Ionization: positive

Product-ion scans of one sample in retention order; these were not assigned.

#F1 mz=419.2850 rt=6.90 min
Product m/z	Rel. Int.
91.0579	999
92.0578	27
98.0351	17
118.0686	17
121.0146	19
142.0658	22
181.1055	17
184.9516	126
186.9594	18
199.0983	18
202.9652	20
256.0264	38
293.1384	39
294.1371	16
333.1817	21
343.1430	31
380.0641	24
419.2875	669

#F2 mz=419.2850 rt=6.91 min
Product m/z	Rel. Int.
91.0574	999
92.0595	32
121.0166	41
142.0646	27
155.0722	38
171.0646	38
184.9536	85
185.9756	26
193.0934	16
257.0198	30
277.0208	22
278.0278	30
293.1454	68
333.1628	32
333.1906	28
380.0516	26
382.0673	19
419.2865	736

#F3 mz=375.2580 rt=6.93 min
Product m/z	Rel. Int.
121.0335	132
131.0401	40
149.0293	172
188.0555	114
249.1172	85
254.1424	61
375.2616	999

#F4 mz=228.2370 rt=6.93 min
Product m/z	Rel. Int.
72.0464	464
72.9412	63
77.0449	49
87.0708	63
96.9624	49
114.0976	54
116.1081	166
144.9073	52
149.0837	54
202.0853	81
228.2362	999

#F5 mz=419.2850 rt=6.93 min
Product m/z	Rel. Int.
91.0582	528
92.0612	14
121.0144	19
142.0625	14
152.9801	11
155.0712	16
165.0618	15
171.0630	45
184.9527	52
186.9484	19
199.1009	23
202.9666	11
293.1433	75
293.2357	12
333.1792	35
334.1677	11
382.0535	18
419.2852	999

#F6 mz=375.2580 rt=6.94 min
Product m/z	Rel. Int.
111.0511	77
135.1039	87
171.0865	70
172.0840	55
230.2532	57
249.1194	127
273.1153	55
279.8963	65
289.8433	57
375.2538	999

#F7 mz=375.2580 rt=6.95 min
Product m/z	Rel. Int.
83.0129	32
98.0373	78
149.0237	48
159.0457	47
166.9130	34
168.0860	34
173.1346	54
185.1033	38
192.1786	34
213.1205	41
227.1799	34
233.1600	40
236.2330	79
249.1171	75
289.1524	34
317.1688	97
335.3524	37
375.2584	999

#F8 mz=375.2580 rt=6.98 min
Product m/z	Rel. Int.
88.0270	29
95.0571	18
98.0366	23
133.1113	21
143.0831	20
149.0332	26
156.0824	19
174.0587	19
186.1028	17
191.1476	17
198.2187	24
203.0709	31
230.9417	39
249.1158	109
250.1151	19
290.1567	41
301.0711	20
375.2596	999

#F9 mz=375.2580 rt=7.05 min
Product m/z	Rel. Int.
81.0755	31
88.0256	18
91.0567	18
124.9981	20
127.0408	58
129.0749	19
156.0727	20
212.0837	20
219.1402	24
236.2484	17
248.1150	23
249.1196	134
250.1191	18
277.9640	24
278.8531	18
318.8724	26
360.2404	28
375.2585	999

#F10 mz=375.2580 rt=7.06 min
Product m/z	Rel. Int.
140.9734	56
144.0498	49
149.0281	45
157.0737	52
159.0436	101
174.0628	52
217.1311	45
234.8359	122
239.1878	45
254.8857	54
275.8616	49
276.9229	47
289.8712	47
332.2323	49
338.8445	54
375.2564	999

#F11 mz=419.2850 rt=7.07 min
Product m/z	Rel. Int.
90.9921	27
98.0350	52
98.0600	29
121.1054	33
147.0921	26
171.0711	51
171.1092	32
187.0730	42
247.1566	29
293.1459	75
294.1379	27
294.1517	29
299.1178	27
304.8673	38
320.1699	33
333.1883	36
374.2975	76
419.2888	999

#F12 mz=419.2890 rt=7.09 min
Product m/z	Rel. Int.
67.0614	49
70.0694	49
91.0581	130
95.0889	45
98.0294	53
108.0516	47
111.0450	45
146.0794	53
167.9926	71
171.0670	88
236.2138	47
240.2973	82
293.1371	369
347.1973	45
374.3105	73
376.3124	47
377.2717	51
419.2914	999

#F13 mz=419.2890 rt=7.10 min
Product m/z	Rel. Int.
91.0605	53
100.9961	59
104.9567	51
121.0129	79
142.0519	47
142.0664	97
172.0722	57
186.9450	45
233.0906	44
260.1034	63
293.1528	44
342.8208	49
374.3205	93
376.3291	91
383.2444	53
390.3576	49
404.3629	69
419.2878	999

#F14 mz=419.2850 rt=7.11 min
Product m/z	Rel. Int.
111.0448	61
142.0631	88
145.0146	151
156.9738	56
166.9242	54
187.0802	176
197.0562	52
251.0556	56
278.0348	68
293.1389	101
293.1507	54
314.8673	50
319.8295	52
330.1210	81
333.1768	63
337.1375	50
375.3062	54
419.2820	999

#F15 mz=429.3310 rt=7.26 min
Product m/z	Rel. Int.
57.9929	27
73.0505	28
80.9809	32
120.9765	23
137.1323	23
138.9929	27
149.1406	26
175.0079	24
325.3345	23
347.8267	112
372.0888	24
403.3557	73
429.3339	999

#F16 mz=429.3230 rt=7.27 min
Product m/z	Rel. Int.
101.0551	67
119.0874	45
136.0717	43
137.1108	41
138.0553	67
212.0790	43
230.1038	52
261.1446	49
268.3160	43
269.7149	43
310.3058	43
311.2937	61
321.1612	65
349.8329	45
352.8342	43
388.2676	43
410.3852	103
429.3278	999

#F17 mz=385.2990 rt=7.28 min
Product m/z	Rel. Int.
69.0690	157
86.0985	157
106.1241	214
112.0806	193
117.0706	157
118.0928	178
120.0862	364
131.0928	635
135.0453	178
173.1430	999
174.1427	178
184.0744	193
185.1385	178
230.2508	164
236.2420	178
269.1100	178
303.8783	193
324.3333	364

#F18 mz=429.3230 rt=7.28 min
Product m/z	Rel. Int.
60.0928	442
91.0516	461
117.0541	423
136.0688	500
138.9968	480
149.0267	480
164.0817	576
172.0766	519
181.0265	480
196.1241	941
261.1358	961
283.8651	615
307.8727	672
331.8008	461
347.8209	999
348.8090	423
405.2661	423

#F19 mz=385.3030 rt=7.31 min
Product m/z	Rel. Int.
93.0659	65
97.1053	55
131.0885	254
141.0928	55
158.9550	69
173.1368	236
182.1674	106
184.0818	62
185.1299	85
271.2858	51
287.8582	118
305.8664	58
385.2984	999

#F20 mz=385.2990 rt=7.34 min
Product m/z	Rel. Int.
93.0728	54
105.0745	66
131.0924	62
135.1174	76
144.9038	64
148.1145	62
160.1315	81
173.1376	121
174.1415	59
178.8824	54
195.1826	96
264.0731	54
269.8382	69
287.8483	59
289.8574	103
385.3027	999

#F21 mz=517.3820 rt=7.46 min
Product m/z	Rel. Int.
65.0445	27
83.0874	26
86.0977	31
93.0723	35
110.0731	31
136.0797	32
146.9829	34
149.1413	27
158.9504	113
195.1185	28
198.9364	39
292.1512	27
327.1980	49
367.7892	29
434.1715	28
475.8361	62
476.8092	120
517.3867	999

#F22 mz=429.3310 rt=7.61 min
Product m/z	Rel. Int.
79.0620	37
88.0276	94
109.1045	85
112.0535	61
119.0860	39
138.9868	68
153.0749	49
195.1224	56
201.0731	43
264.0693	37
265.1098	41
266.1255	44
320.0848	43
344.9657	71
347.8217	123
367.8361	43
388.0792	92
429.3265	999

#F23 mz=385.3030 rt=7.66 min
Product m/z	Rel. Int.
83.0919	301
111.1217	268
120.0871	236
124.0855	387
128.0724	677
133.1074	301
138.0723	376
229.8790	236
249.1183	312
259.9016	268
276.9135	236
286.8763	236
287.8569	999
288.8730	322

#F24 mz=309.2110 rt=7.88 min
Product m/z	Rel. Int.
79.0198	47
95.0905	45
119.0758	49
178.0372	51
192.8769	57
196.9229	63
198.0911	47
209.8798	999
210.8817	231
211.8717	243
211.8966	59
217.7815	108
227.8909	476
228.9016	61
245.9047	57
250.9029	114
250.9350	151
268.9201	98

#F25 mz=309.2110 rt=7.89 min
Product m/z	Rel. Int.
105.0678	46
115.0608	46
127.1083	44
135.0494	60
192.8720	42
194.1294	62
198.9231	51
199.9415	75
209.8781	999
210.8764	236
211.8771	124
227.8889	446
228.9023	42
229.8876	51
245.9050	44
262.2698	44
269.9118	51
302.3153	53

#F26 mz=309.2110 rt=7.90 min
Product m/z	Rel. Int.
67.0529	92
71.9328	40
93.0719	34
132.9014	50
135.0477	86
192.0827	37
193.8651	54
198.9327	42
209.8791	999
210.8867	434
211.8831	34
216.9504	40
227.8853	173
227.8959	34
246.9035	34
250.8981	81
252.8988	34
266.1532	37

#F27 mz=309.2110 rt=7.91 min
Product m/z	Rel. Int.
77.0419	50
105.9569	58
117.0579	61
192.8753	56
193.8783	76
194.8801	76
209.8800	999
209.9104	54
210.8787	184
211.8829	143
226.8994	54
227.8913	50
228.8822	54
228.8967	58
245.8947	97
252.9094	54
268.9263	52
286.9319	80

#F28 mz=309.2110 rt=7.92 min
Product m/z	Rel. Int.
155.0685	52
156.8982	56
158.9285	110
182.1083	47
182.9349	106
192.8770	116
204.0311	43
209.8783	999
227.8915	78
228.8952	47
229.8914	84
245.9074	86
246.9021	47
247.9023	49
250.9124	71
268.9128	45
286.9249	58
298.8694	60

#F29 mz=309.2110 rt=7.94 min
Product m/z	Rel. Int.
95.0526	33
129.9523	35
164.1113	35
170.9138	42
200.8902	91
209.8797	999
210.8803	31
211.8774	112
216.2158	38
218.8920	37
227.8911	492
240.2286	37
244.9129	40
247.9076	64
250.9020	35
251.9041	42
268.8346	37

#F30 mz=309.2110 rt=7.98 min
Product m/z	Rel. Int.
82.0782	55
105.0386	55
143.0698	44
156.0854	68
161.0953	201
166.0788	63
184.0943	70
209.8783	999
210.8801	144
211.1704	46
211.8824	46
212.0170	78
227.8808	99
227.8937	234
238.1240	55
245.8960	44
250.8976	42

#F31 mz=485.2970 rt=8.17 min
Product m/z	Rel. Int.
77.0416	14
91.0576	695
92.0617	25
93.0758	11
103.0557	27
104.0649	55
105.0734	148
133.1053	999
134.1091	68
147.0845	45
149.1019	56
150.0946	16
153.0929	13

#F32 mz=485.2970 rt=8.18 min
Product m/z	Rel. Int.
91.0575	539
92.0599	61
93.0714	21
103.0588	17
104.0655	42
105.0718	137
131.0878	17
133.1055	999
134.1080	89
135.1119	13
147.0830	24
149.1002	30
153.0928	17

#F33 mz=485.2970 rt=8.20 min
Product m/z	Rel. Int.
79.0560	15
91.0578	501
92.0608	45
93.0734	18
103.0590	22
104.0652	30
105.0735	119
106.0761	16
133.1054	999
134.1086	70
147.0849	29
149.0988	19
171.1182	10
385.8631	12

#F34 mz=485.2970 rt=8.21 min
Product m/z	Rel. Int.
77.0409	11
85.0652	13
91.0574	557
92.0639	39
95.0894	15
103.0570	16
104.0644	18
105.0707	101
106.0751	21
127.0796	16
133.1051	999
134.1080	110
138.1000	11
147.0846	76
149.1012	61
305.1830	11

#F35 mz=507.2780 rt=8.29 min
Product m/z	Rel. Int.
84.0481	48
91.0997	90
93.0716	61
133.1052	162
149.1046	53
149.1384	59
155.0105	276
180.9516	55
182.0422	97
185.0953	50
189.7836	170
250.1292	55
310.2468	76
356.8445	53
359.1872	107
423.9464	50
465.3719	95
507.2772	999

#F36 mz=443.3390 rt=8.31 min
Product m/z	Rel. Int.
91.0595	54
105.0714	52
109.1043	20
129.0738	20
133.1026	114
143.0874	25
159.0724	18
170.1122	22
171.1158	39
195.1141	35
198.0915	23
217.1109	18
236.1534	18
237.1643	25
261.1379	20
380.3269	28
388.1282	47
443.3448	999

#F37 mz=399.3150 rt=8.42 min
Product m/z	Rel. Int.
81.0778	43
82.0628	74
82.0721	45
97.1039	43
116.0568	48
122.1133	38
201.1704	51
217.0951	39
217.1130	38
218.1132	41
264.2751	57
280.8629	43
296.3095	41
373.1043	38
399.3175	999

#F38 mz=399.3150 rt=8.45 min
Product m/z	Rel. Int.
120.0839	38
174.8508	31
184.9692	33
189.1368	36
201.0539	29
213.0814	31
242.9950	35
243.2130	35
246.1417	44
261.1526	48
264.2745	36
358.3377	33
373.0969	30
380.3152	33
399.3146	999

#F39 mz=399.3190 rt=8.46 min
Product m/z	Rel. Int.
80.0526	37
85.1000	35
104.1092	39
116.0499	33
119.0875	33
125.0052	39
133.1073	37
184.0771	68
186.1002	68
208.0818	33
213.1214	144
230.2530	35
272.8985	39
278.8528	44
280.0803	40
296.3034	39
305.1427	40
399.3141	999

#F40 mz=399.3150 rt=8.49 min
Product m/z	Rel. Int.
86.0998	57
88.0276	40
93.0704	44
100.0799	179
112.1112	81
125.0101	41
184.0714	34
262.2633	43
283.2632	32
299.3220	32
399.3121	999

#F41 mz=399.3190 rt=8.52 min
Product m/z	Rel. Int.
91.0547	52
95.0929	35
109.1020	39
166.1403	47
167.0346	36
172.1202	181
189.1656	36
189.1762	36
199.0836	38
213.0565	35
236.8669	60
264.2755	38
271.1100	39
330.8147	55
399.3167	999

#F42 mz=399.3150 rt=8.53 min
Product m/z	Rel. Int.
86.1012	67
97.1098	90
147.1199	61
184.0713	139
186.1445	222
188.0985	70
236.8788	63
237.0761	63
254.8798	49
300.9067	56
333.1293	58
340.8537	49
361.8434	49
399.3140	999

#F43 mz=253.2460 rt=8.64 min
Product m/z	Rel. Int.
71.0782	58
81.0767	53
91.0595	70
98.0640	999
99.0670	132
100.0784	56
107.0928	60
119.0865	77
146.0694	58
180.0973	58
196.2066	51
200.9162	123
211.2326	81
218.9174	72

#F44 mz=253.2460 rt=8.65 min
Product m/z	Rel. Int.
87.0684	50
90.0413	50
91.0559	57
96.0809	112
98.0647	999
99.0724	176
100.0683	66
105.0728	53
121.0594	53
135.0012	53
152.1500	135
168.0701	53
182.1977	53
200.9155	107
208.1179	53
209.1230	64
210.2233	87
218.9254	75

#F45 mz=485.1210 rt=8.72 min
Product m/z	Rel. Int.
114.0956	131
123.1170	126
125.1098	180
132.0553	437
154.1580	142
200.1486	136
211.7835	180
216.1293	191
220.1807	126
227.9615	131
262.2335	136
270.2927	136
282.1071	377
283.1344	136
332.1578	131
377.1194	142
437.4725	169
485.1250	999

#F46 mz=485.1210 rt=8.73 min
Product m/z	Rel. Int.
119.0873	234
121.0692	68
133.1020	76
139.0883	76
150.0274	84
188.1258	60
219.1748	63
242.2506	93
261.1691	106
343.3322	63
360.1689	84
365.1501	60
376.4356	73
407.8057	73
418.2177	68
451.3139	60
462.3170	68
485.1278	999

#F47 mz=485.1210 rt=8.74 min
Product m/z	Rel. Int.
81.0735	75
133.1063	65
143.0831	87
159.1307	62
208.0407	105
250.2653	62
276.1989	55
305.0712	57
376.1354	60
469.2475	55
477.5690	55
485.1232	999

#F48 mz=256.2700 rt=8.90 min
Product m/z	Rel. Int.
67.0574	62
68.0603	40
70.0701	113
79.0547	100
81.0724	78
83.0882	140
85.1022	78
88.0795	999
102.0881	47
102.0920	97
102.0987	75
111.1221	86
116.1089	238
172.1793	47
174.1115	54
184.0968	75
198.2207	88
256.2728	675

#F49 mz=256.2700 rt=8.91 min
Product m/z	Rel. Int.
102.0956	342
104.0696	50
107.0856	66
108.0926	61
109.1071	55
114.0901	59
116.1112	322
119.0905	55
123.0853	101
125.0995	285
139.1184	57
144.1449	200
158.1545	53
185.1374	53
195.0886	57
209.2132	88
238.2599	66
256.2679	999

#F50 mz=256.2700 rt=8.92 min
Product m/z	Rel. Int.
69.0740	81
71.0546	51
74.0645	73
79.0592	84
81.0725	53
83.0894	100
85.0657	68
86.0968	57
88.0777	999
89.0789	92
93.0707	49
94.0654	56
102.0961	499
107.0120	52
116.1123	176
129.0720	58
130.1283	126
256.2698	519

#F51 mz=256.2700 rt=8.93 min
Product m/z	Rel. Int.
98.0998	66
102.0979	478
116.1111	143
117.0716	240
117.1162	46
125.0999	121
130.1207	42
135.1125	46
138.9521	154
144.1305	44
144.1489	57
170.1208	55
172.1710	53
186.1972	53
211.1215	46
215.2250	44
221.9359	42
256.2689	999

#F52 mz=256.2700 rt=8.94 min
Product m/z	Rel. Int.
55.0570	44
57.0372	46
71.0529	50
74.0639	227
79.0547	127
83.0866	231
88.0788	928
95.0864	68
102.0973	330
109.1029	44
116.1109	285
117.1182	44
120.0483	46
125.1054	52
128.0628	107
130.1239	89
172.1842	58
256.2694	999

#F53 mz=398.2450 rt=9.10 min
Product m/z	Rel. Int.
93.0350	22
94.0749	20
121.0314	118
149.0284	999
150.0313	54
164.0726	21
181.0703	32
208.0831	25
210.0870	23
212.0758	25
239.1031	33
240.1073	103
241.1117	19
252.0682	41
266.0891	34
267.0986	21
268.0976	76
296.1428	52

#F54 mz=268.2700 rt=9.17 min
Product m/z	Rel. Int.
69.0708	22
71.0902	9
84.0821	20
86.1003	842
87.1049	25
126.0966	13
127.1035	11
140.1091	26
142.1277	19
156.0773	10
156.1425	40
189.8456	12
220.7495	12
268.2702	999

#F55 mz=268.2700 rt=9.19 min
Product m/z	Rel. Int.
69.0745	70
71.0889	14
79.0586	13
83.0857	12
84.0845	77
85.1015	23
86.1002	949
87.0956	25
112.0852	15
117.1312	32
126.0895	18
140.1104	34
142.1279	101
156.1437	46
156.9623	19
170.1610	16
193.0714	11
268.2710	999

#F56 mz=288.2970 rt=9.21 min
Product m/z	Rel. Int.
70.0687	242
74.0653	61
88.0772	999
91.0606	71
106.0890	353
122.9787	78
123.0549	54
129.0479	73
156.9661	149
158.9597	66
166.9851	71
270.2969	56
288.3007	215

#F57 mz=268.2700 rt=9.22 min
Product m/z	Rel. Int.
67.0600	32
84.0844	20
86.1001	985
86.1226	35
87.0253	38
87.1009	88
100.0815	16
102.0963	16
112.0810	80
112.0900	25
136.0659	18
140.1053	31
140.1418	16
142.1147	17
143.1330	18
156.1367	19
198.1920	21
268.2701	999

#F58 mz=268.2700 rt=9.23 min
Product m/z	Rel. Int.
67.0584	31
70.0682	51
71.0806	123
77.0569	37
81.0730	28
85.0831	31
86.0999	999
87.1056	52
91.0631	44
100.0788	49
116.0713	37
131.0587	36
140.1138	36
155.0943	41
156.1413	103
158.9705	154
200.2041	34
268.2725	792

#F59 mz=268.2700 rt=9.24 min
Product m/z	Rel. Int.
65.0395	47
84.0845	98
85.0851	47
86.1001	979
87.1003	39
95.0631	290
128.1102	42
131.0863	35
140.1095	47
149.0981	37
156.1434	77
170.1581	44
268.2724	999

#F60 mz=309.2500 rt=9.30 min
Product m/z	Rel. Int.
67.0583	75
77.0416	120
81.0733	195
91.0572	85
91.0686	141
93.0716	161
95.0539	153
95.0889	215
109.0662	95
109.1030	75
121.1072	88
134.1136	102
135.0484	625
146.0764	217
161.1003	999
162.1038	82
165.1319	167
268.9189	78
